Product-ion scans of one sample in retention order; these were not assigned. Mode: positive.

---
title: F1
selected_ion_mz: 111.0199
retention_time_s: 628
mzs: [88.0019, 97.0092, 106.0146, 93.9975, 98.0056, 109.0140, 77.9982, 105.0142]
intensities: [999, 951, 445, 199, 156, 156, 150, 144]

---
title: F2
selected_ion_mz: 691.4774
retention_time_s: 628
mzs: [691.4714, 689.4560, 688.5538, 688.4493, 363.2543, 309.1665, 223.1297, 195.0986, 184.0759, 281.1365, 249.1431, 278.1481, 351.2879, 265.1451, 251.1270, 675.4806, 362.2527, 277.1493, 307.1593, 305.1727, 139.1111, 343.1986, 261.1129, 291.1550, 223.0851, 689.5684, 145.1011, 221.1150]
intensities: [999, 710, 301, 266, 182, 171, 147, 145, 143, 142, 119, 116, 106, 104, 88, 77, 75, 73, 73, 71, 70, 69, 68, 68, 65, 65, 63, 63]

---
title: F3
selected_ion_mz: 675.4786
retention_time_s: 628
mzs: [675.4786, 673.4680, 223.1306, 672.4577, 657.4688, 195.1023, 473.2868, 379.2475, 247.1320, 659.4698, 361.2384, 282.2802, 673.3848, 249.1457, 501.3581, 557.3986, 197.1061, 362.2425, 184.0706, 559.4039, 663.4496, 261.2245, 319.2300, 360.2288, 658.4743, 190.0845, 378.2159, 307.2606]
intensities: [999, 997, 145, 141, 95, 83, 73, 68, 67, 59, 56, 55, 53, 51, 50, 45, 44, 44, 43, 41, 41, 39, 39, 39, 39, 38, 38, 37]

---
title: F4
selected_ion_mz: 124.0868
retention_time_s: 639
mzs: [124.0389, 124.0855, 123.0961, 123.9642]
intensities: [999, 779, 94, 25]

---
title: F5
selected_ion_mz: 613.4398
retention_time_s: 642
mzs: [613.4427, 611.5026, 611.4273, 305.1844, 517.3455, 599.4650, 533.3792, 139.0753, 367.3122, 166.0658, 334.2473, 459.8094, 352.2556, 611.6047, 319.2124, 583.3674, 592.4837, 275.1638, 321.1873, 321.2821, 247.1310, 295.1623, 310.2419, 600.4560, 277.2134, 294.2054, 307.2558, 610.3780]
intensities: [999, 181, 150, 75, 49, 43, 42, 41, 41, 40, 39, 39, 38, 36, 35, 35, 34, 33, 33, 33, 32, 30, 30, 30, 29, 29, 29, 29]

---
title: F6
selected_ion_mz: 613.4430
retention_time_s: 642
mzs: [613.4409, 611.5039, 611.4328, 610.4128, 307.2660, 124.0790, 99.0805, 278.2211, 279.2259, 318.3130, 263.1632, 610.5930, 317.2086, 133.1026, 151.1116, 445.2692, 504.3797, 553.4040, 83.0819, 185.1186, 559.4708, 143.0862, 149.0960, 303.2577, 337.1948, 247.1251, 597.4980, 165.1246]
intensities: [999, 191, 112, 52, 44, 39, 37, 36, 33, 33, 32, 32, 31, 30, 30, 29, 29, 29, 27, 27, 27, 26, 26, 26, 26, 25, 25, 24]

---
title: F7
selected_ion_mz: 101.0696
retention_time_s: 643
mzs: [101.0686, 99.5297, 89.0128]
intensities: [999, 115, 53]

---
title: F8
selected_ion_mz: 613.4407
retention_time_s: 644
mzs: [613.4437, 611.4319, 611.4990, 307.2632, 610.4700, 247.1328, 237.1109, 81.0672, 151.1486, 611.3547, 131.0811, 562.3422, 389.2701, 581.4471, 95.0833, 277.2159, 390.3143, 391.2822, 611.3958, 295.2301, 414.2745, 553.4390, 283.1767, 132.1102, 163.1122, 280.2372, 381.2689, 165.0533]
intensities: [999, 91, 68, 54, 54, 51, 47, 46, 45, 39, 39, 38, 36, 36, 34, 34, 33, 33, 33, 31, 31, 31, 29, 29, 29, 29, 29, 28]

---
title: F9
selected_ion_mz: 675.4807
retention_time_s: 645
mzs: [673.4708, 675.4775, 672.4649, 223.1295, 673.5418, 349.2727, 655.4615, 275.1670, 379.2437, 475.3325, 247.1386, 351.2097, 279.2361, 672.5648, 242.1622, 279.1647, 265.8695, 503.3714, 123.1136, 263.1235, 501.3558, 658.4951, 175.1152, 270.1579, 305.2568, 349.1877, 448.2978, 193.1164]
intensities: [999, 799, 280, 232, 150, 145, 130, 124, 100, 98, 80, 78, 77, 72, 68, 66, 65, 64, 62, 61, 60, 60, 54, 54, 53, 53, 53, 52]

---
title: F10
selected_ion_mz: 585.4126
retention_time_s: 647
mzs: [585.4110, 583.3948, 571.5052, 93.0716, 227.1304, 290.1913, 569.3788, 190.1224, 396.2694, 300.3073, 582.4792, 345.2507, 202.8720, 583.4690, 565.3855, 189.0570, 205.1570, 293.2240, 193.1205, 236.2248, 185.1308, 582.3765, 541.3183, 182.0980, 289.1751, 315.7740, 555.0296, 307.2045]
intensities: [999, 99, 52, 49, 34, 34, 32, 29, 28, 27, 27, 26, 26, 24, 24, 23, 23, 23, 22, 22, 21, 21, 20, 20, 20, 20, 20, 19]

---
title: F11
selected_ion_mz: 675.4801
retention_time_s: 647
mzs: [673.4615, 675.4764, 672.4402, 223.1277, 247.1301, 275.1623, 279.1586, 672.5218, 184.0766, 657.4705, 379.2460, 309.1719, 439.2045, 537.4919, 195.0968, 346.2473, 318.2080, 277.2169, 336.2176, 475.3436, 108.0824, 295.1495, 233.1779, 262.1570, 503.3703, 363.2428, 251.1607, 321.2403]
intensities: [999, 964, 342, 293, 256, 219, 219, 208, 154, 145, 143, 131, 129, 124, 122, 120, 118, 109, 109, 106, 104, 102, 97, 95, 94, 90, 88, 85]

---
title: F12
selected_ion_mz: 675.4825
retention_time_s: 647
mzs: [673.4702, 675.4749, 672.4532, 247.1323, 275.1639, 223.1308, 673.5237, 379.2498, 279.1560, 655.4543, 503.3698, 475.3470, 209.1129, 195.0985, 179.1081, 346.2478, 575.3784, 351.2240, 319.2240, 381.2767, 461.3322, 504.3712, 132.1003, 251.1205, 116.0702, 224.1323, 362.2498, 380.2509]
intensities: [999, 978, 357, 316, 302, 301, 177, 134, 128, 115, 98, 90, 86, 83, 72, 72, 72, 69, 68, 64, 63, 60, 57, 56, 54, 54, 54, 54]

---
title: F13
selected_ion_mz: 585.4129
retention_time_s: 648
mzs: [585.4124, 583.3923, 95.0873, 306.2069, 83.0844, 305.2609, 290.1951, 529.3596, 419.2631, 469.3716, 570.4309, 139.0729, 375.3211, 293.2048, 145.1006, 227.1361, 472.3664, 249.1429, 566.5147, 494.8880, 565.4795, 102.0672, 133.0656, 435.7710, 221.1504, 442.3552, 99.0421, 254.1302]
intensities: [999, 41, 39, 37, 36, 32, 30, 27, 25, 25, 24, 23, 22, 21, 20, 20, 20, 19, 19, 19, 19, 18, 18, 18, 18, 18, 17, 17]

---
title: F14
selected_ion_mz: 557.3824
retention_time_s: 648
mzs: [557.3795, 555.3641, 137.0950, 122.1061, 95.0872, 520.4023, 299.0718, 187.1454, 318.2352, 539.3746, 555.4982, 487.3714, 163.1179, 193.1189, 197.1133, 410.3096, 106.0704, 554.3527, 537.4221, 541.4036, 215.1770, 245.2006, 315.2083, 300.2281, 113.0958, 220.2042, 233.1151, 253.2053]
intensities: [999, 148, 77, 64, 57, 57, 52, 51, 51, 49, 49, 47, 46, 46, 46, 46, 44, 44, 43, 43, 40, 40, 40, 39, 38, 38, 38, 38]

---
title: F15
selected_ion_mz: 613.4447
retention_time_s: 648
mzs: [613.4449, 611.4305, 611.4976, 610.5688, 184.0724, 159.1199, 279.2401, 323.2573, 422.2516, 610.3968, 267.2331, 231.0906, 334.2401, 597.4231, 203.1805, 610.4929, 516.3989, 125.0977, 291.1483, 536.4302, 159.1036, 180.9692, 79.0513, 265.1665, 302.2434, 321.2363, 515.3180, 595.4420]
intensities: [999, 195, 190, 76, 61, 61, 58, 48, 45, 43, 42, 41, 41, 39, 38, 38, 36, 35, 35, 35, 34, 34, 32, 32, 32, 32, 32, 31]

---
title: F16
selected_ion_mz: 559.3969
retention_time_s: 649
mzs: [559.3946, 557.3825, 557.4579, 133.1004, 171.1162, 356.8556, 321.2406, 541.4576, 163.1466, 361.2126, 119.0705, 195.1370, 374.3060, 455.3592, 556.4942, 205.2009, 277.2188, 306.1805, 405.3244, 241.1443, 245.2316, 294.2882, 432.3282, 433.7922, 139.0725, 184.0744, 359.2921, 138.0507]
intensities: [999, 641, 176, 56, 54, 41, 39, 39, 37, 36, 35, 34, 34, 33, 33, 32, 32, 32, 32, 31, 31, 31, 31, 31, 30, 30, 30, 29]

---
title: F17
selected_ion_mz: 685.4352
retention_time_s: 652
mzs: [685.4345, 683.4903, 683.5503, 317.1986, 299.2556, 184.0735, 328.0812, 682.5317, 683.4377, 223.1389, 249.2175, 360.2124, 321.2370, 205.1621, 335.2096, 360.2509, 589.4449, 681.5276, 247.1684, 651.4908, 201.1654, 227.0923, 309.2833, 341.2908, 554.3951, 307.2603, 552.3314, 176.1360]
intensities: [999, 203, 188, 76, 73, 69, 69, 67, 67, 66, 66, 60, 56, 55, 55, 55, 54, 54, 52, 52, 51, 51, 51, 51, 51, 49, 49, 48]

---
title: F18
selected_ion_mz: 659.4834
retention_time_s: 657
mzs: [659.4858, 657.4716, 657.5409, 656.4661, 656.5317, 641.4803, 495.2755, 439.2057, 640.4650, 347.2566, 161.1337, 291.1642, 299.2575, 639.4617, 642.4691, 643.4901, 321.2458, 607.3947, 657.3747, 249.1477, 195.1204, 623.4523, 381.2653, 381.2852, 510.8016, 137.1337, 323.2600, 551.3243]
intensities: [999, 377, 301, 115, 113, 63, 38, 30, 28, 23, 21, 21, 21, 21, 21, 21, 20, 20, 20, 19, 18, 18, 18, 17, 15, 14, 14, 14]

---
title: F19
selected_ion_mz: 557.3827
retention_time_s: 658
mzs: [557.3804, 555.3721, 197.0806, 445.3658, 352.8703, 554.4417, 123.1139, 290.1893, 410.7605, 537.3644, 261.1873, 136.0742, 251.1346, 263.1312, 261.1686, 269.2118, 124.0756, 369.3182, 531.4675, 120.0772, 520.4385, 223.0668, 376.3092, 372.0997, 387.2770, 417.1618, 168.0777, 211.0305]
intensities: [999, 169, 128, 65, 59, 55, 54, 50, 49, 49, 45, 42, 42, 41, 40, 40, 39, 39, 39, 38, 38, 37, 37, 35, 35, 35, 34, 34]

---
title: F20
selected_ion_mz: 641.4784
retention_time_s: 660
mzs: [641.4706, 639.5325, 639.4617, 638.4410, 638.5059, 639.3879, 417.3346, 223.1310, 211.1448, 279.2365, 251.1891, 295.2294, 323.2570, 459.7973, 529.5184, 125.0963, 99.0798, 178.9985, 193.1232, 421.3696, 441.8258, 475.3505, 81.0682, 132.0790, 441.3343, 546.4489, 109.0653, 133.1039]
intensities: [999, 256, 226, 92, 78, 68, 53, 49, 47, 47, 44, 44, 44, 41, 40, 39, 38, 38, 38, 38, 38, 38, 37, 37, 37, 37, 36, 36]

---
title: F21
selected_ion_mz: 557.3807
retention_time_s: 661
mzs: [557.3835, 555.3636, 197.0812, 290.1853, 175.1494, 191.1028, 167.1024, 360.3027, 554.4166, 205.1615, 325.2592, 115.0375, 399.1948, 216.1918, 195.1379, 198.0845, 251.2082, 536.5383, 109.0584, 155.1029, 161.0572, 455.3646, 519.4097, 109.0983, 229.1287, 305.2504, 326.2672, 439.3718]
intensities: [999, 171, 95, 77, 42, 36, 33, 33, 30, 26, 26, 26, 26, 25, 24, 24, 24, 24, 24, 24, 24, 24, 23, 22, 22, 22, 22, 22]

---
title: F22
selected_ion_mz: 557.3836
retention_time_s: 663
mzs: [557.3831, 555.3617, 191.1089, 197.0802, 95.0805, 443.1512, 231.1624, 493.3889, 279.2324, 413.3328, 275.1958, 459.2609, 171.1215, 213.1550, 547.5099, 409.3141, 405.3600, 519.4149, 555.4323, 138.0695, 427.8115, 460.5296, 167.1060, 237.1199, 253.1504, 554.5741, 105.0688, 165.1952]
intensities: [999, 52, 46, 46, 45, 30, 28, 25, 24, 24, 23, 23, 21, 21, 21, 20, 20, 20, 20, 19, 19, 19, 18, 18, 18, 18, 18, 18]

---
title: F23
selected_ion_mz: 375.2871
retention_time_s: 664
mzs: [375.2901, 109.1003, 155.0995, 373.2693, 189.0042, 355.2549, 209.0222, 360.2497, 341.2778, 372.4305, 320.1401, 194.9992, 360.3041]
intensities: [999, 113, 86, 74, 65, 57, 55, 49, 47, 43, 37, 33, 29]

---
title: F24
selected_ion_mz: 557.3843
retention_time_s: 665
mzs: [557.3791, 554.5482, 555.3510, 175.1483, 290.1861, 175.1132, 537.4332, 554.4633, 519.3974, 307.1975, 173.1234, 502.3945, 171.1033, 161.1375, 473.3224, 543.4136, 183.0365, 223.1076, 298.3148, 521.4103, 303.2093, 291.1878, 555.3117, 173.2047, 181.0933, 128.9330, 310.2643, 463.4219]
intensities: [999, 46, 44, 40, 38, 34, 31, 27, 25, 23, 23, 23, 22, 21, 21, 20, 20, 20, 20, 20, 19, 19, 18, 18, 18, 17, 17, 17]

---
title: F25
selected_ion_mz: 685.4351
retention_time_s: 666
mzs: [685.4364, 683.4854, 683.5583, 682.5546, 277.2135, 682.4282, 681.5386, 681.4727, 496.2741, 231.2186, 347.2759, 261.1098, 519.3506, 665.4493, 515.3404, 278.1664, 291.1872, 328.9144, 479.2794, 531.4275, 682.4957, 605.4330, 221.1138, 405.2286, 613.1170, 629.5068, 402.9432, 137.1307]
intensities: [999, 137, 110, 93, 45, 36, 34, 30, 29, 28, 26, 25, 25, 25, 24, 24, 24, 24, 24, 24, 24, 23, 23, 23, 23, 23, 22, 21]

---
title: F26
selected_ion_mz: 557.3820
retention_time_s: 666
mzs: [557.3821, 290.1787, 191.1070, 247.1686, 554.5527, 119.0848, 246.2420, 554.3582, 554.4871, 277.2206, 555.4398, 187.1464, 93.0695, 219.0959, 539.4409, 145.1046, 371.1043, 399.1802, 311.2365, 554.4101, 513.5965, 99.0781, 163.0758, 291.1982, 335.2177, 381.2255, 523.7831, 555.3708]
intensities: [999, 73, 61, 58, 42, 42, 42, 36, 36, 34, 33, 31, 31, 31, 31, 29, 29, 28, 28, 27, 26, 25, 25, 24, 24, 24, 24, 24]

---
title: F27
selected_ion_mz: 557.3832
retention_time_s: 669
mzs: [557.3829, 555.4304, 219.1035, 522.4244, 295.2096, 81.0696, 220.1060, 521.4269, 135.1161, 347.0750, 555.3580, 554.6067, 192.1075, 554.4291, 305.2431, 319.2795, 539.4422, 153.0952, 540.3812, 259.1313, 381.3078, 279.2311, 390.7397, 519.6254, 541.4578, 207.1768, 249.2587, 255.0657]
intensities: [999, 46, 38, 36, 32, 32, 30, 28, 26, 26, 26, 25, 24, 22, 21, 20, 20, 19, 19, 18, 18, 18, 18, 18, 18, 17, 17, 17]

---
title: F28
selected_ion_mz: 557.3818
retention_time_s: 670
mzs: [557.3813, 219.0963, 555.3882, 290.1877, 554.5502, 523.4290, 117.0717, 395.8960, 300.2936, 248.2086, 375.1775, 119.0897, 279.2313, 521.3657, 149.1315, 331.2603, 184.0766, 149.0965, 231.2153, 278.2264, 555.5626, 174.0981, 177.1320, 188.1533, 253.1036, 344.2254, 450.3612, 180.0782]
intensities: [999, 52, 49, 34, 28, 21, 20, 20, 18, 17, 17, 17, 17, 17, 16, 16, 15, 15, 15, 15, 15, 14, 14, 14, 14, 14, 14, 14]

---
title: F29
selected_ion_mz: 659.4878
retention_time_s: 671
mzs: [659.4863, 657.5426, 657.4749, 656.5292, 656.4669, 383.1443, 439.2072, 655.5252, 299.2579, 641.4700, 551.3322, 495.2679, 639.4559, 330.2815, 327.0767, 97.1006, 642.4800, 200.1724, 351.2124, 461.4017, 155.0878, 607.3961, 239.2373, 259.2126, 381.2819, 552.2983, 570.8640, 126.1174]
intensities: [999, 965, 603, 320, 149, 137, 126, 110, 105, 105, 90, 83, 70, 59, 55, 51, 50, 48, 46, 46, 45, 45, 44, 40, 40, 40, 40, 39]

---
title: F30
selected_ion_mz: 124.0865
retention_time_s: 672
mzs: [124.0868, 116.9728]
intensities: [999, 51]

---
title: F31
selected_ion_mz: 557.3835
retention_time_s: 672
mzs: [557.3833, 219.1002, 555.3692, 541.3821, 145.1010, 217.1242, 282.0565, 328.3273, 309.2190, 501.3915, 417.3752, 554.5231, 416.3258, 540.3708, 554.5616, 115.0321, 168.1225, 374.2546, 229.2051, 289.1746, 194.1683, 265.1679, 300.0368, 319.2634, 394.3184, 491.3794, 190.1338, 331.1875]
intensities: [999, 44, 31, 18, 16, 14, 14, 13, 12, 12, 12, 12, 11, 11, 11, 11, 11, 11, 10, 10, 10, 10, 10, 10, 10, 9, 9, 9]

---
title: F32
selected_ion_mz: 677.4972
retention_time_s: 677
mzs: [675.4781, 677.4972, 221.1162, 309.1696, 281.1364, 223.1305, 249.1456, 279.1552, 351.2165, 275.1615, 538.5176, 674.4701, 195.0992, 379.2471, 439.2037, 607.4019, 247.1332, 663.4548, 347.2566, 184.0737, 224.1339, 262.1528, 551.3301, 346.2482, 349.2707, 383.1400, 209.1125, 251.1238]
intensities: [999, 665, 595, 540, 538, 503, 462, 348, 332, 329, 319, 305, 298, 253, 234, 234, 233, 225, 220, 208, 205, 205, 192, 181, 162, 162, 151, 145]

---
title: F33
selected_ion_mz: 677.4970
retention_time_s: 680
mzs: [675.4814, 677.4980, 663.4566, 223.1324, 309.1676, 249.1466, 538.5223, 281.1364, 674.4688, 279.1590, 195.1007, 221.1144, 262.1576, 347.2593, 379.2482, 235.1326, 575.3921, 209.1157, 184.0742, 351.2162, 664.4557, 319.2236, 251.1257, 349.2723, 346.2466, 475.3401, 539.5289, 207.0990]
intensities: [999, 868, 489, 474, 446, 404, 360, 329, 241, 232, 217, 207, 203, 198, 193, 181, 181, 168, 155, 154, 144, 130, 127, 125, 124, 119, 118, 117]

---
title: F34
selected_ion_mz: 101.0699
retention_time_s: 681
mzs: [101.0697, 80.9925, 89.0010, 97.0157]
intensities: [999, 113, 74, 55]

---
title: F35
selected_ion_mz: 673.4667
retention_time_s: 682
mzs: [673.4637, 671.4553, 223.1313, 379.2464, 184.0748, 275.1625, 209.1162, 249.1466, 670.5137, 475.3446, 279.1571, 670.6182, 247.1326, 281.1359, 195.0990, 671.3998, 309.1689, 235.1301, 333.2053, 193.1229, 346.2490, 347.2565, 221.1147, 279.2321, 345.2400, 194.1289, 575.3943, 251.1248]
intensities: [999, 868, 658, 413, 409, 330, 281, 269, 256, 238, 237, 227, 217, 212, 208, 200, 197, 194, 191, 187, 179, 174, 165, 154, 149, 134, 129, 128]

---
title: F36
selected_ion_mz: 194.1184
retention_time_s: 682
mzs: [194.1197, 135.0427, 172.9747, 136.0446, 149.0316, 169.0056]
intensities: [999, 314, 80, 77, 59, 52]

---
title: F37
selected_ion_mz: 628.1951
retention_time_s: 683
mzs: [371.1004, 355.0719, 223.0656, 225.0441, 299.0626, 372.0995, 445.1201, 285.0063, 356.0732, 297.0857, 359.0308, 267.0027, 298.0904, 373.1078, 226.0458, 281.0524, 224.0718, 191.0020, 341.0248, 373.0845, 625.4814, 147.0643, 286.0086, 268.0027, 283.0346, 81.0689, 429.0876, 221.1177]
intensities: [999, 947, 771, 490, 354, 317, 288, 267, 212, 170, 154, 151, 150, 123, 119, 109, 101, 98, 94, 94, 88, 85, 85, 83, 83, 80, 80, 77]

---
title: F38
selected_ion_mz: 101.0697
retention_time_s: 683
mzs: [101.0693, 88.0050, 98.0062]
intensities: [999, 139, 127]

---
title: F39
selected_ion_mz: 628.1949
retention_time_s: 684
mzs: [371.1021, 355.0730, 223.0653, 225.0443, 285.0108, 372.1020, 299.0648, 445.1217, 297.0823, 281.0544, 446.1173, 266.9974, 373.1056, 300.0618, 341.0203, 359.0312, 227.0363, 247.1326, 301.0595, 356.0725, 149.0437, 207.0312, 91.0563, 224.0635, 429.0894, 447.1109, 209.0143, 430.1023]
intensities: [999, 895, 659, 566, 533, 371, 354, 328, 280, 259, 225, 200, 179, 176, 139, 139, 137, 135, 130, 130, 129, 126, 123, 121, 116, 112, 96, 93]

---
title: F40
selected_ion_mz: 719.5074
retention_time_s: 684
mzs: [184.0744, 719.5131, 717.5010, 309.1663, 223.1307, 716.4828, 663.4567, 379.2448, 716.5328, 363.2508, 291.1584, 607.3898, 279.1571, 495.2603, 393.2249, 361.2332, 277.2202, 235.1281, 716.5797, 101.0708, 224.1327, 349.2008, 439.1995, 299.2799, 275.1611, 335.2247, 551.3351, 194.1221]
intensities: [999, 540, 369, 219, 179, 148, 146, 136, 133, 128, 127, 123, 110, 102, 100, 93, 89, 85, 69, 68, 67, 63, 61, 60, 59, 59, 59, 58]

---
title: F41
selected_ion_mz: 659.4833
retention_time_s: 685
mzs: [657.4708, 657.5432, 659.4891, 656.5314, 495.2675, 607.3901, 656.4730, 439.2036, 641.4678, 551.3269, 383.1385, 655.5270, 347.2617, 496.2628, 657.4093, 642.4816, 247.1307, 327.0756, 643.4930, 305.2585, 333.2036, 278.2971, 118.0867, 522.3875, 223.1267, 251.0457, 601.4217, 625.4810]
intensities: [999, 878, 877, 528, 219, 178, 162, 151, 132, 118, 108, 108, 93, 72, 66, 64, 63, 61, 61, 60, 58, 49, 48, 47, 46, 46, 44, 43]

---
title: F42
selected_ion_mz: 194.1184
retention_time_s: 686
mzs: [194.1199, 135.0463, 116.0884, 133.0879, 120.0801]
intensities: [999, 481, 134, 95, 69]

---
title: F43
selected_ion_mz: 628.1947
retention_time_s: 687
mzs: [371.0996, 355.0681, 225.0417, 445.1208, 223.0664, 372.1042, 356.0702, 299.0593, 285.0106, 373.1018, 297.0848, 281.0543, 625.3952, 625.4625, 341.0156, 264.2644, 286.0111, 361.0160, 267.0038, 626.4683, 448.1192, 319.2292, 374.1036, 429.0900, 291.2213, 447.1195, 446.1259, 191.0989]
intensities: [999, 531, 479, 471, 389, 367, 360, 305, 278, 260, 258, 243, 203, 191, 161, 154, 154, 151, 134, 121, 119, 114, 114, 114, 112, 104, 99, 97]

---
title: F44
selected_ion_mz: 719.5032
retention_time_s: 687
mzs: [184.0736, 719.5062, 717.5007, 291.1582, 663.4515, 716.4688, 379.2511, 363.2525, 223.1332, 125.0019, 439.1962, 185.0785, 361.2348, 365.2579, 577.5141, 101.0710, 277.1393, 717.5914, 496.2828, 551.3359, 364.2574, 495.2761, 716.5301, 380.2515, 607.3858, 307.1927, 307.2633, 383.1451]
intensities: [999, 450, 315, 218, 216, 168, 142, 140, 134, 100, 99, 96, 82, 75, 65, 61, 61, 60, 58, 58, 57, 57, 57, 56, 55, 53, 52, 52]

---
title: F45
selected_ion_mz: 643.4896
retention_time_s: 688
mzs: [643.4895, 641.4769, 640.5327, 640.4651, 264.2692, 630.6163, 193.1168, 291.2181, 641.3992, 223.1321, 263.1659, 282.2776, 347.2528, 625.4896, 147.1160, 247.0238, 640.9207, 277.2164, 254.9597, 364.2578, 641.3192, 627.5129, 195.9266, 275.2010, 624.4659, 236.9475, 639.5190, 305.1931]
intensities: [999, 721, 78, 74, 58, 58, 36, 34, 32, 31, 31, 31, 27, 27, 27, 24, 24, 24, 23, 23, 23, 22, 21, 21, 21, 21, 21, 20]

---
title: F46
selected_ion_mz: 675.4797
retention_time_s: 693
mzs: [673.4706, 675.4781, 663.4632, 673.5455, 538.5219, 495.2677, 291.1565, 221.1188, 309.1708, 551.3237, 249.1481, 575.3940, 383.1457, 576.3991, 379.2507, 223.1301, 195.1006, 607.3880, 503.3741, 281.1363, 539.5213, 235.1295, 279.1576, 673.8601, 377.2283, 333.2036, 247.1340, 363.2426]
intensities: [999, 833, 812, 605, 502, 474, 383, 351, 315, 310, 285, 285, 275, 275, 267, 262, 242, 242, 230, 220, 209, 207, 207, 204, 197, 179, 172, 169]

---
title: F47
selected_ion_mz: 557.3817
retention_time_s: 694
mzs: [557.3848, 554.5447, 555.3610, 282.2778, 555.4110, 554.4031, 264.2683, 555.5523, 251.1303, 270.2898, 475.4110, 217.0407, 273.1605, 299.0715, 95.0852, 159.1227, 368.2951, 480.1049, 207.1696, 523.4800, 284.3063, 516.3430, 305.2118, 410.2865, 543.3912, 555.4698, 219.0919, 287.1857]
intensities: [999, 57, 57, 53, 49, 48, 42, 38, 30, 30, 29, 28, 28, 28, 27, 27, 27, 27, 26, 26, 25, 24, 24, 24, 24, 24, 23, 23]

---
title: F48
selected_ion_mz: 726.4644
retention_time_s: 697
mzs: [685.4383, 686.4412, 184.0746, 687.4480, 663.4556, 664.4561, 723.4863, 607.3986, 495.2646, 724.5038, 551.3257, 440.2124, 687.3274, 327.0813, 686.3538, 552.3334, 599.4973, 339.2940, 665.4592, 688.4401, 439.2077, 723.5290, 124.9998, 703.4457, 608.3630, 496.2725, 552.5353, 726.4677]
intensities: [999, 439, 120, 78, 60, 29, 27, 25, 24, 22, 19, 19, 18, 18, 17, 16, 16, 15, 14, 14, 14, 13, 13, 13, 12, 11, 11, 11]

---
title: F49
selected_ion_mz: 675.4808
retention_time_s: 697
mzs: [675.4780, 673.4662, 673.5347, 249.1471, 663.4551, 291.1604, 223.1334, 495.2674, 333.2089, 309.1690, 195.0993, 207.1017, 221.1150, 607.3916, 377.2334, 551.3262, 235.1386, 672.4955, 281.1323, 538.5214, 361.2376, 327.0807, 279.1508, 363.2502, 362.2432, 263.1255, 204.1594, 335.2161]
intensities: [999, 966, 827, 574, 534, 416, 408, 388, 303, 299, 295, 286, 231, 218, 212, 199, 188, 188, 183, 177, 168, 151, 148, 140, 139, 135, 131, 131]

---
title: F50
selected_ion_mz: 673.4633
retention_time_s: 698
mzs: [673.4619, 249.1488, 671.4631, 671.5049, 291.1545, 223.1329, 347.2536, 263.1294, 278.1492, 670.5051, 670.6036, 363.2565, 333.2031, 221.1151, 671.5565, 121.1047, 195.1010, 361.2345, 671.6056, 235.1273, 503.3650, 209.1186, 335.2202, 349.1868, 279.2359, 377.2339, 309.1682, 250.1480]
intensities: [999, 497, 331, 255, 238, 179, 177, 175, 162, 154, 154, 141, 140, 133, 129, 126, 126, 121, 119, 109, 105, 98, 96, 91, 90, 90, 86, 76]

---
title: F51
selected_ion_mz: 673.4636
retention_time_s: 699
mzs: [673.4618, 249.1464, 221.1163, 671.5161, 671.4788, 195.0985, 223.1330, 670.6154, 347.2534, 362.2432, 670.5021, 377.2277, 309.1713, 275.1949, 235.1313, 363.2570, 281.1368, 250.1549, 265.1399, 349.2004, 95.0846, 345.2451, 291.1565, 671.4147, 361.2392, 505.3544, 335.2176, 575.3939]
intensities: [999, 405, 351, 302, 266, 256, 236, 229, 223, 209, 193, 176, 149, 144, 135, 135, 131, 128, 126, 124, 115, 115, 113, 113, 112, 112, 110, 99]

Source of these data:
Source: Mus musculus
MS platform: maXis
Study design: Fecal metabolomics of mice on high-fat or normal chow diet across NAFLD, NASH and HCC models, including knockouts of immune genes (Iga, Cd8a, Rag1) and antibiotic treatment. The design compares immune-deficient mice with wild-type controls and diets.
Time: 11 months
Genotype: Iga knockout
Antibiotics: none
Strain: C57Bl/6
Method: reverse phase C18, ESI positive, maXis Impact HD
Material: feces
Health: obese no IgA
Treatment: high-fat diet
Extract: ethanol-water (9:1)
Dataset: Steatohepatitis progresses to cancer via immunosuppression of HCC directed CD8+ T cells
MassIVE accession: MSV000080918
